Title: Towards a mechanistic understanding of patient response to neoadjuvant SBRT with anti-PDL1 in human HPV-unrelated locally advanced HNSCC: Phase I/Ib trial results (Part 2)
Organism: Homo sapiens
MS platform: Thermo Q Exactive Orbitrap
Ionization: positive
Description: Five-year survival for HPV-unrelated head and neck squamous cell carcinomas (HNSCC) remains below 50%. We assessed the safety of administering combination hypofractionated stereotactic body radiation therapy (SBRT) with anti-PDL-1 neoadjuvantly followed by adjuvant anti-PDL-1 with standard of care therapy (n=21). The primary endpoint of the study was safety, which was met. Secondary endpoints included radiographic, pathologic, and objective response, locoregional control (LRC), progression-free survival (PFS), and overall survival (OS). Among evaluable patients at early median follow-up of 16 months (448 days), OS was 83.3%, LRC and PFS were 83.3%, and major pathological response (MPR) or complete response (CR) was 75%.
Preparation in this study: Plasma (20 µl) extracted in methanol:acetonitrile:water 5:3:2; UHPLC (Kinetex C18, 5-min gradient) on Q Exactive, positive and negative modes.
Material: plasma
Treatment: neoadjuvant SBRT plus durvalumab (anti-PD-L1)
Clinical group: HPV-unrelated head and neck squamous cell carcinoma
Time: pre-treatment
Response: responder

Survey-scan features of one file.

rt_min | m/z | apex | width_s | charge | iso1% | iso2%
3.86 | 79.498 | 3.4e5 | 13 | - | - | -
3.86 | 69.993 | 3.2e5 | 6 | - | - | -
3.87 | 117.028 | 3.8e5 | 2 | - | - | -
3.87 | 193.977 | 2.9e5 | 7 | - | - | -
3.87 | 217.984 | 2.8e5 | 6 | - | - | -
3.87 | 313.854 | 1.7e5 | 5 | - | - | -
3.87 | 194.096 | 1.6e5 | 5 | - | - | -
3.87 | 123.532 | 1.4e5 | 10 | - | - | -
3.87 | 147.984 | 1.1e5 | 3 | - | - | -
3.88 | 134.928 | 2.0e5 | 7 | - | - | -
3.88 | 305.017 | 1.7e5 | 10 | - | - | -
3.88 | 326.937 | 1.3e5 | 23 | - | - | -
3.88 | 329.030 | 1.2e5 | 6 | - | - | -
3.88 | 130.035 | 1.1e5 | 8 | - | - | -
3.88 | 123.049 | 8.5e4 | 4 | - | - | -
3.89 | 81.045 | 3.0e5 | 17 | - | - | -
3.89 | 72.937 | 2.5e5 | 5 | - | - | -
3.89 | 202.010 | 1.6e5 | 11 | - | - | -
3.89 | 198.007 | 1.4e5 | 6 | - | - | -
3.90 | 101.509 | 1.7e5 | 8 | - | - | -
3.90 | 202.973 | 3.4e5 | 7 | - | - | -
3.90 | 243.002 | 2.7e5 | 9 | - | - | -
3.90 | 244.000 | 1.9e5 | 8 | - | - | -
3.90 | 244.997 | 1.5e5 | 7 | - | - | -
3.90 | 312.854 | 1.5e5 | 6 | - | - | -
3.90 | 92.006 | 9.8e4 | 2 | - | - | -
3.90 | 189.489 | 8.4e4 | 3 | - | - | -
3.91 | 280.915 | 3.3e5 | 6 | - | - | -
3.91 | 241.001 | 2.8e5 | 6 | - | - | -
3.91 | 154.967 | 2.6e5 | 8 | - | - | -
3.91 | 175.492 | 2.6e5 | 9 | - | - | -
3.91 | 203.971 | 2.4e5 | 8 | - | - | -
3.91 | 311.856 | 2.1e5 | 13 | - | - | -
3.91 | 129.536 | 2.1e5 | 4 | - | - | -
3.91 | 173.030 | 1.9e5 | 14 | - | - | -
3.91 | 241.883 | 1.9e5 | 9 | - | - | -
3.91 | 286.906 | 1.7e5 | 7 | - | - | -
3.91 | 142.959 | 1.4e5 | 10 | - | - | -
3.91 | 203.994 | 1.1e5 | 6 | - | - | -
3.91 | 254.915 | 1.1e5 | 6 | - | - | -
3.91 | 178.026 | 1.0e5 | 10 | - | - | -
3.92 | 131.023 | 1.5e5 | 4 | - | - | -
3.92 | 190.967 | 1.5e5 | 6 | - | - | -
3.92 | 328.878 | 1.4e5 | 6 | - | - | -
3.92 | 199.999 | 1.1e5 | 5 | - | - | -
3.92 | 142.997 | 7.4e4 | 3 | - | - | -
3.92 | 293.999 | 7.3e4 | 3 | - | - | -
3.92 | 96.515 | 1.6e5 | 10 | - | - | -
3.93 | 90.005 | 2.2e5 | 7 | - | - | -
3.93 | 319.889 | 1.5e5 | 10 | - | - | -
3.93 | 108.517 | 1.4e5 | 4 | - | - | -
3.93 | 150.128 | 1.1e5 | 7 | - | - | -
3.93 | 148.986 | 9.9e4 | 6 | - | - | -
3.93 | 195.024 | 7.4e4 | 6 | - | - | -
3.93 | 129.525 | 7.7e4 | 2 | - | - | -
3.93 | 92.005 | 7.2e4 | 5 | - | - | -
3.93 | 147.993 | 6.8e4 | 2 | - | - | -
3.94 | 355.011 | 7.2e4 | 3 | - | - | -
3.95 | 114.967 | 3.9e5 | 11 | - | - | -
3.95 | 131.035 | 3.7e5 | 11 | - | - | -
3.95 | 320.885 | 3.7e5 | 13 | - | - | -
3.95 | 139.963 | 3.2e5 | 11 | - | - | -
3.95 | 197.037 | 2.0e5 | 10 | - | - | -
3.95 | 114.518 | 1.4e5 | 6 | - | - | -
3.95 | 517.958 | 1.2e5 | 11 | - | - | -
3.95 | 115.979 | 1.2e5 | 4 | - | - | -
3.95 | 242.022 | 1.1e5 | 9 | - | - | -
3.95 | 484.964 | 9.8e4 | 9 | - | - | -
3.95 | 280.858 | 5.8e4 | 2 | - | - | -
3.95 | 72.937 | 3.3e5 | 4 | - | - | -
3.95 | 326.920 | 2.8e5 | 8 | - | - | -
3.95 | 142.984 | 2.6e5 | 11 | - | - | -
3.95 | 322.883 | 2.0e5 | 10 | - | - | -
3.95 | 316.891 | 1.7e5 | 7 | - | - | -
3.95 | 107.517 | 1.6e5 | 8 | - | - | -
3.95 | 442.970 | 1.5e5 | 14 | - | - | -
3.95 | 169.006 | 1.4e5 | 14 | - | - | -
3.95 | 89.002 | 1.2e5 | 5 | - | - | -
3.95 | 117.529 | 1.1e5 | 3 | - | - | -
3.95 | 96.972 | 1.0e5 | 4 | - | - | -
3.95 | 178.009 | 1.0e5 | 8 | - | - | -
3.95 | 108.523 | 1.0e5 | 10 | - | - | -
3.95 | 285.893 | 9.8e4 | 5 | - | - | -
3.95 | 162.994 | 7.5e4 | 4 | - | - | -
3.95 | 185.115 | 6.5e4 | 3 | - | - | -
3.96 | 151.950 | 1.7e5 | 11 | - | - | -
3.96 | 86.060 | 8.8e4 | 2 | - | - | -
3.96 | 293.098 | 8.5e4 | 2 | - | - | -
3.96 | 151.980 | 8.5e4 | 6 | - | - | -
3.96 | 339.907 | 6.7e4 | 3 | - | - | -
3.96 | 139.998 | 3.7e5 | 9 | - | - | -
3.96 | 308.857 | 3.4e5 | 8 | - | - | -
3.96 | 119.025 | 3.2e5 | 11 | - | - | -
3.96 | 133.033 | 3.2e5 | 7 | - | - | -
3.96 | 222.016 | 3.1e5 | 9 | - | - | -
3.96 | 133.927 | 3.0e5 | 7 | - | - | -
3.96 | 173.956 | 3.0e5 | 6 | - | - | -
3.96 | 135.992 | 2.9e5 | 13 | - | - | -
3.96 | 290.886 | 2.9e5 | 9 | - | - | -
3.96 | 129.959 | 2.4e5 | 8 | - | - | -
3.96 | 310.855 | 2.3e5 | 9 | - | - | -
3.96 | 247.943 | 2.1e5 | 10 | - | - | -
3.96 | 311.970 | 1.6e5 | 8 | - | - | -
3.96 | 223.014 | 1.4e5 | 17 | - | - | -
3.96 | 277.859 | 1.3e5 | 8 | - | - | -
3.96 | 189.489 | 1.1e5 | 3 | - | - | -
3.96 | 245.495 | 9.2e4 | 2 | - | - | -
3.97 | 99.010 | 3.9e5 | 8 | - | - | -
3.97 | 127.967 | 3.1e5 | 21 | - | - | -
3.97 | 299.912 | 2.6e5 | 12 | - | - | -
3.97 | 119.523 | 2.1e5 | 7 | - | - | -
3.97 | 175.511 | 1.4e5 | 10 | - | - | -
3.97 | 187.984 | 1.4e5 | 11 | - | - | -
3.97 | 112.956 | 1.2e5 | 14 | - | - | -
3.97 | 165.994 | 1.1e5 | 17 | - | - | -
3.97 | 317.889 | 8.7e4 | 3 | - | - | -
3.97 | 275.938 | 8.2e4 | 11 | - | - | -
3.97 | 67.996 | 7.5e4 | 5 | - | - | -
3.97 | 168.484 | 1.6e5 | 12 | - | - | -
3.97 | 202.509 | 1.2e5 | 9 | - | - | -
3.97 | 125.956 | 8.3e4 | 3 | - | - | -
3.98 | 183.985 | 3.9e5 | 11 | - | - | -
3.98 | 289.889 | 1.5e5 | 10 | - | - | -
3.98 | 212.011 | 1.0e5 | 8 | - | - | -
3.98 | 184.010 | 7.7e4 | 3 | - | - | -
3.98 | 246.861 | 6.6e4 | 2 | - | - | -
3.98 | 140.962 | 2.6e5 | 8 | - | - | -
3.98 | 197.001 | 2.5e5 | 15 | - | - | -
3.98 | 121.023 | 1.9e5 | 4 | - | - | -
3.98 | 169.002 | 1.7e5 | 18 | - | - | -
3.98 | 327.918 | 1.6e5 | 10 | - | - | -
3.98 | 490.997 | 1.4e5 | 8 | - | - | -
3.98 | 73.532 | 1.1e5 | 6 | - | - | -
3.98 | 241.998 | 8.5e4 | 16 | - | - | -
3.98 | 102.055 | 8.4e4 | 2 | - | - | -
3.98 | 129.951 | 7.7e4 | 16 | - | - | -
3.99 | 120.025 | 3.5e5 | 5 | - | - | -
3.99 | 161.494 | 2.3e5 | 7 | - | - | -
3.99 | 105.520 | 2.0e5 | 8 | - | - | -
3.99 | 102.066 | 1.0e5 | 10 | - | - | -
3.99 | 175.960 | 7.2e4 | 2 | - | - | -
3.99 | 72.937 | 3.9e5 | 7 | - | - | -
3.99 | 166.004 | 2.8e5 | 18 | - | - | -
3.99 | 142.962 | 1.7e5 | 8 | - | - | -
3.99 | 98.016 | 1.6e5 | 9 | - | - | -
3.99 | 296.860 | 1.1e5 | 13 | - | - | -
3.99 | 235.973 | 1.0e5 | 9 | - | - | -
3.99 | 108.525 | 9.3e4 | 2 | - | - | -
3.99 | 252.936 | 7.2e4 | 3 | - | - | -
3.99 | 341.853 | 5.6e4 | 2 | - | - | -
4.00 | 92.006 | 9.7e4 | 5 | - | - | -
4.00 | 101.011 | 6.7e4 | 7 | - | - | -
4.00 | 173.956 | 2.3e5 | 6 | - | - | -
4.01 | 201.991 | 1.9e5 | 12 | - | - | -
4.01 | 124.978 | 7.3e4 | 14 | - | - | -
4.01 | 243.038 | 7.2e4 | 6 | - | - | -
4.02 | 125.964 | 2.5e5 | 14 | - | - | -
4.02 | 126.955 | 2.4e5 | 20 | - | - | -
4.02 | 145.035 | 2.0e5 | 22 | - | - | -
4.02 | 169.997 | 1.9e5 | 23 | - | - | -
4.02 | 332.911 | 1.5e5 | 9 | - | - | -
4.02 | 193.999 | 1.4e5 | 9 | - | - | -
4.02 | 87.004 | 1.2e5 | 8 | - | - | -
4.02 | 167.991 | 1.0e5 | 9 | - | - | -
4.02 | 125.956 | 9.3e4 | 6 | - | - | -
4.02 | 238.462 | 9.1e4 | 2 | - | - | -
4.02 | 88.112 | 9.1e4 | 5 | - | - | -
4.02 | 147.970 | 2.3e5 | 9 | - | - | -
4.02 | 127.972 | 1.4e5 | 27 | - | - | -
4.02 | 325.881 | 9.9e4 | 4 | - | - | -
4.02 | 193.006 | 9.6e4 | 8 | - | - | -
4.02 | 89.011 | 9.1e4 | 4 | - | - | -
4.02 | 168.994 | 8.0e4 | 6 | - | - | -
4.02 | 115.527 | 7.7e4 | 4 | - | - | -
4.02 | 338.906 | 7.2e4 | 3 | - | - | -
4.02 | 187.007 | 6.2e4 | 2 | - | - | -
4.03 | 170.985 | 1.2e5 | 8 | - | - | -
4.03 | 114.961 | 7.8e4 | 3 | - | - | -
4.03 | 105.016 | 6.4e4 | 2 | - | - | -
4.03 | 120.015 | 6.1e4 | 4 | - | - | -
4.03 | 294.862 | 3.4e5 | 14 | - | - | -
4.03 | 313.928 | 2.2e5 | 10 | - | - | -
4.03 | 193.989 | 2.0e5 | 14 | - | - | -
4.03 | 234.956 | 2.0e5 | 20 | - | - | -
4.03 | 183.982 | 1.2e5 | 4 | - | - | -
4.03 | 243.497 | 1.1e5 | 7 | - | - | -
4.03 | 229.011 | 9.8e4 | 9 | - | - | -
4.03 | 236.938 | 8.5e4 | 16 | - | - | -
4.04 | 304.891 | 3.3e5 | 15 | - | - | -
4.04 | 188.512 | 1.5e5 | 4 | - | - | -
4.04 | 94.547 | 8.9e4 | 5 | - | - | -
4.04 | 280.162 | 8.3e4 | 3 | - | - | -
4.04 | 258.886 | 7.0e4 | 3 | - | - | -
4.04 | 251.929 | 6.1e4 | 12 | - | - | -
4.04 | 166.983 | 6.1e4 | 2 | - | - | -
4.05 | 120.025 | 2.0e5 | 3 | - | - | -
4.05 | 276.896 | 1.6e5 | 18 | - | - | -
4.05 | 181.996 | 9.8e4 | 9 | - | - | -
4.05 | 300.920 | 9.3e4 | 3 | - | - | -
4.05 | 113.007 | 9.0e4 | 7 | - | - | -
4.05 | 191.993 | 8.2e4 | 15 | - | - | -
4.05 | 245.495 | 7.5e4 | 6 | - | - | -
4.05 | 166.476 | 6.1e4 | 9 | - | - | -
4.05 | 92.006 | 5.5e4 | 3 | - | - | -
4.06 | 125.038 | 4.5e4 | 3 | - | - | -
4.06 | 138.990 | 1.3e5 | 2 | - | - | -
4.06 | 159.965 | 9.5e4 | 16 | - | - | -
4.06 | 89.002 | 8.8e4 | 4 | - | - | -
4.06 | 378.041 | 7.9e4 | 15 | - | - | -
4.06 | 149.966 | 7.6e4 | 10 | - | - | -
4.06 | 88.503 | 6.4e4 | 4 | - | - | -
4.06 | 354.285 | 6.0e4 | 20 | - | - | -
4.06 | 191.996 | 5.9e4 | 10 | - | - | -
4.07 | 210.024 | 3.5e5 | 15 | - | - | -
4.07 | 197.992 | 2.7e5 | 17 | - | - | -
4.07 | 138.480 | 2.2e5 | 15 | - | - | -
4.07 | 91.009 | 1.4e5 | 6 | - | - | -
4.07 | 184.961 | 9.7e4 | 12 | - | - | -
4.07 | 131.022 | 6.7e4 | 2 | - | - | -
4.07 | 280.931 | 6.5e4 | 13 | - | - | -
4.07 | 112.988 | 5.7e4 | 5 | - | - | -
4.07 | 78.999 | 5.4e4 | 3 | - | - | -
4.07 | 342.015 | 9.9e4 | 10 | - | - | -
4.07 | 121.023 | 9.0e4 | 2 | - | - | -
4.07 | 230.982 | 7.2e4 | 12 | - | - | -
4.07 | 138.980 | 7.1e4 | 8 | - | - | -
4.07 | 121.971 | 7.0e4 | 13 | - | - | -
4.07 | 177.087 | 5.6e4 | 11 | - | - | -
4.08 | 138.991 | 1.5e5 | 6 | - | - | -
4.08 | 189.997 | 1.3e5 | 17 | - | - | -
4.08 | 164.995 | 1.1e5 | 16 | - | - | -
4.08 | 105.016 | 7.7e4 | 6 | - | - | -
4.08 | 73.532 | 6.5e4 | 2 | - | - | -
4.08 | 166.980 | 6.2e4 | 7 | - | - | -
4.08 | 85.067 | 5.0e4 | 4 | - | - | -
4.08 | 109.969 | 4.7e4 | 2 | - | - | -
4.08 | 205.045 | 1.2e5 | 12 | - | - | -
4.08 | 252.936 | 6.6e4 | 3 | - | - | -
4.09 | 170.981 | 8.8e4 | 12 | - | - | -
4.09 | 279.895 | 7.5e4 | 3 | - | - | -
4.09 | 109.515 | 6.6e4 | 3 | - | - | -
4.10 | 185.115 | 1.3e5 | 17 | - | - | -
4.10 | 193.006 | 5.6e4 | 4 | - | - | -
4.11 | 224.076 | 2.9e5 | 12 | - | - | -
4.11 | 204.024 | 1.4e5 | 12 | - | - | -
4.11 | 113.518 | 1.2e5 | 5 | - | - | -
4.11 | 172.990 | 5.8e4 | 6 | - | - | -
4.11 | 101.011 | 4.8e4 | 3 | - | - | -
4.11 | 98.984 | 1.4e5 | 30 | - | - | -
4.11 | 178.009 | 7.1e4 | 3 | - | - | -
4.11 | 99.044 | 5.8e4 | 4 | - | - | -
4.11 | 70.991 | 5.1e4 | 2 | - | - | -
4.12 | 156.981 | 1.1e5 | 11 | - | - | -
4.12 | 310.021 | 7.7e4 | 3 | - | - | -
4.12 | 228.986 | 6.8e4 | 9 | - | - | -
4.12 | 215.009 | 6.4e4 | 14 | - | - | -
4.12 | 258.886 | 5.5e4 | 10 | - | - | -
4.12 | 180.964 | 4.9e4 | 6 | - | - | -
4.12 | 354.011 | 1.9e5 | 39 | - | - | -
4.12 | 156.966 | 1.6e5 | 26 | - | - | -
4.12 | 214.003 | 1.5e5 | 16 | - | - | -
4.12 | 295.896 | 1.4e5 | 8 | - | - | -
4.12 | 192.990 | 9.7e4 | 13 | - | - | -
4.12 | 190.050 | 5.5e4 | 16 | - | - | -
4.12 | 315.929 | 5.5e4 | 9 | - | - | -
4.12 | 181.033 | 5.0e4 | 14 | - | - | -
4.12 | 319.889 | 4.7e4 | 4 | - | - | -
4.13 | 68.993 | 3.2e5 | 5 | - | - | -
4.13 | 188.997 | 1.4e5 | 17 | - | - | -
4.13 | 162.002 | 1.3e5 | 15 | - | - | -
4.13 | 267.901 | 1.1e5 | 12 | - | - | -
4.13 | 217.954 | 1.1e5 | 13 | - | - | -
4.13 | 163.998 | 1.1e5 | 16 | - | - | -
4.13 | 217.998 | 1.0e5 | 13 | - | - | -
4.13 | 134.530 | 9.0e4 | 6 | - | - | -
4.13 | 172.996 | 8.8e4 | 8 | - | - | -
4.13 | 191.956 | 7.4e4 | 11 | - | - | -
4.13 | 277.965 | 6.8e4 | 10 | - | - | -
4.13 | 298.942 | 6.3e4 | 3 | - | - | -
4.13 | 404.816 | 6.1e4 | 4 | - | - | -
4.13 | 94.547 | 6.0e4 | 7 | - | - | -
4.13 | 140.011 | 5.8e4 | 11 | - | - | -
4.13 | 243.038 | 5.5e4 | 3 | - | - | -
4.13 | 117.934 | 5.0e4 | 3 | - | - | -
4.13 | 307.889 | 1.3e5 | 11 | - | - | -
4.13 | 303.883 | 8.1e4 | 14 | - | - | -
4.13 | 308.887 | 8.1e4 | 5 | - | - | -
4.13 | 325.881 | 6.5e4 | 10 | - | - | -
4.13 | 351.012 | 6.3e4 | 2 | - | - | -
4.13 | 326.880 | 5.8e4 | 3 | - | - | -
4.13 | 107.517 | 5.3e4 | 3 | - | - | -
4.14 | 167.107 | 4.7e4 | 3 | - | - | -
4.15 | 144.043 | 8.3e4 | 18 | - | - | -
4.15 | 94.065 | 3.7e4 | 5 | - | - | -
4.16 | 84.057 | 2.6e5 | 1 | - | - | -
4.16 | 306.891 | 1.3e5 | 11 | - | - | -
4.16 | 210.009 | 4.8e4 | 4 | - | - | -
4.16 | 189.959 | 2.6e5 | 13 | - | - | -
4.16 | 297.861 | 1.2e5 | 14 | - | - | -
4.16 | 356.009 | 8.5e4 | 14 | - | - | -
4.16 | 252.936 | 5.9e4 | 6 | - | - | -
4.16 | 130.050 | 5.8e4 | 3 | - | - | -
4.16 | 125.038 | 5.2e4 | 4 | - | - | -
4.16 | 142.123 | 4.1e4 | 11 | - | - | -
4.16 | 81.053 | 4.0e4 | 4 | - | - | -
4.17 | 204.967 | 9.8e4 | 19 | - | - | -
4.17 | 159.962 | 6.3e4 | 14 | - | - | -
4.17 | 101.011 | 6.0e4 | 4 | - | - | -
4.17 | 93.504 | 5.4e4 | 2 | - | - | -
4.17 | 209.946 | 5.0e4 | 6 | - | - | -
4.17 | 187.959 | 4.4e4 | 4 | - | - | -
4.17 | 180.034 | 5.0e4 | 15 | - | - | -
4.17 | 316.927 | 4.0e4 | 8 | - | - | -
4.18 | 236.956 | 8.0e4 | 31 | - | - | -
4.19 | 161.003 | 1.3e5 | 15 | - | - | -
4.19 | 302.920 | 5.1e4 | 6 | - | - | -
4.19 | 121.023 | 4.5e4 | 2 | - | - | -
4.19 | 193.006 | 4.3e4 | 2 | - | - | -
4.19 | 298.859 | 4.1e4 | 3 | - | - | -
4.19 | 112.987 | 3.4e4 | 1 | - | - | -
4.19 | 483.982 | 3.3e4 | 2 | - | - | -
4.19 | 98.016 | 3.2e4 | 2 | - | - | -
4.19 | 181.996 | 5.0e4 | 6 | - | - | -
4.19 | 105.520 | 4.4e4 | 3 | - | - | -
4.19 | 101.011 | 4.2e4 | 4 | - | - | -
4.20 | 172.152 | 4.3e4 | 8 | - | - | -
4.21 | 306.916 | 5.0e4 | 12 | - | - | -
4.21 | 105.963 | 3.6e4 | 6 | - | - | -
4.21 | 202.996 | 3.5e4 | 3 | - | - | -
4.21 | 127.075 | 3.1e4 | 6 | - | - | -
4.21 | 310.021 | 4.4e4 | 17 | - | - | -
4.22 | 172.996 | 5.9e4 | 5 | - | - | -
4.22 | 204.989 | 4.7e4 | 3 | - | - | -
4.22 | 292.887 | 3.6e4 | 4 | - | - | -
4.22 | 298.941 | 3.2e4 | 2 | - | - | -
4.23 | 159.006 | 3.8e4 | 4 | - | - | -
4.23 | 122.060 | 3.7e4 | 4 | - | - | -
4.23 | 244.997 | 3.7e4 | 3 | - | - | -
4.23 | 183.029 | 3.1e4 | 2 | - | - | -
4.24 | 355.011 | 1.2e5 | 24 | - | - | -
4.24 | 90.008 | 9.7e4 | 2 | - | - | -
4.24 | 311.856 | 3.9e4 | 4 | - | - | -
4.24 | 310.857 | 2.9e4 | 2 | - | - | -
4.25 | 94.545 | 4.5e4 | 4 | - | - | -
4.26 | 335.909 | 3.9e4 | 3 | - | - | -
4.26 | 359.007 | 4.2e4 | 16 | - | - | -
4.26 | 238.004 | 3.8e4 | 4 | - | - | -
4.27 | 247.964 | 3.1e4 | 3 | - | - | -
4.27 | 112.519 | 3.0e5 | 3 | - | - | -
4.27 | 90.008 | 7.3e4 | 2 | - | - | -
4.27 | 127.075 | 3.3e4 | 2 | - | - | -
4.28 | 136.022 | 3.2e4 | 2 | - | - | -
4.29 | 125.096 | 3.1e4 | 3 | - | - | -
4.29 | 191.001 | 3.1e4 | 3 | - | - | -
4.29 | 249.943 | 3.1e4 | 2 | - | - | -
4.29 | 116.107 | 3.1e4 | 6 | - | - | -
4.30 | 187.096 | 4.3e4 | 4 | - | - | -
4.30 | 228.232 | 2.7e4 | 4 | - | - | -
4.31 | 159.006 | 2.9e4 | 3 | - | - | -
4.31 | 112.520 | 2.6e5 | 8 | - | - | -
4.31 | 130.533 | 1.6e5 | 2 | - | - | -
4.31 | 157.994 | 1.0e5 | 4 | - | - | -
4.31 | 127.074 | 3.9e4 | 5 | - | - | -
4.31 | 280.931 | 3.9e4 | 4 | - | - | -
4.32 | 146.961 | 3.2e4 | 6 | - | - | -
4.33 | 136.022 | 2.7e4 | 2 | - | - | -
4.33 | 191.982 | 2.7e4 | 2 | - | - | -
4.33 | 128.971 | 3.8e4 | 30 | - | - | -
4.33 | 173.081 | 3.2e4 | 5 | - | - | -
4.34 | 122.060 | 3.0e4 | 3 | - | - | -
4.34 | 190.967 | 3.7e4 | 2 | - | - | -
4.34 | 117.965 | 3.4e4 | 3 | - | - | -
4.34 | 389.988 | 3.1e4 | 5 | - | - | -
4.34 | 145.960 | 3.0e4 | 5 | - | - | -
4.35 | 199.169 | 4.4e4 | 4 | - | - | -
4.35 | 120.026 | 4.3e4 | 1 | - | - | -
4.35 | 94.546 | 3.9e4 | 8 | - | - | -
4.35 | 169.086 | 3.7e4 | 6 | - | - | -
4.35 | 288.003 | 3.3e4 | 2 | - | - | -
4.35 | 187.931 | 3.1e4 | 4 | - | - | -
4.35 | 234.133 | 2.9e4 | 5 | - | - | -
4.35 | 215.010 | 2.8e4 | 2 | - | - | -
4.35 | 235.169 | 2.7e4 | 5 | - | - | -
4.36 | 172.152 | 3.5e4 | 6 | - | - | -
4.36 | 322.885 | 3.1e4 | 2 | - | - | -
4.36 | 114.066 | 2.7e4 | 2 | - | - | -
4.37 | 101.011 | 5.9e4 | 6 | - | - | -
4.37 | 116.966 | 3.7e4 | 2 | - | - | -
4.37 | 171.138 | 3.1e4 | 2 | - | - | -
4.37 | 99.092 | 2.6e4 | 3 | - | - | -
4.37 | 103.095 | 2.9e4 | 2 | - | - | -
4.37 | 187.981 | 2.9e4 | 3 | - | - | -
4.38 | 335.909 | 3.2e4 | 4 | - | - | -
4.38 | 113.107 | 2.4e4 | 4 | - | - | -
4.39 | 136.022 | 2.8e4 | 2 | - | - | -
4.39 | 193.930 | 2.6e4 | 4 | - | - | -
4.39 | 127.074 | 4.2e4 | 8 | - | - | -
4.40 | 325.881 | 4.7e4 | 7 | - | - | -
4.40 | 221.994 | 3.4e4 | 13 | - | - | -
4.40 | 290.912 | 3.4e4 | 3 | - | - | -
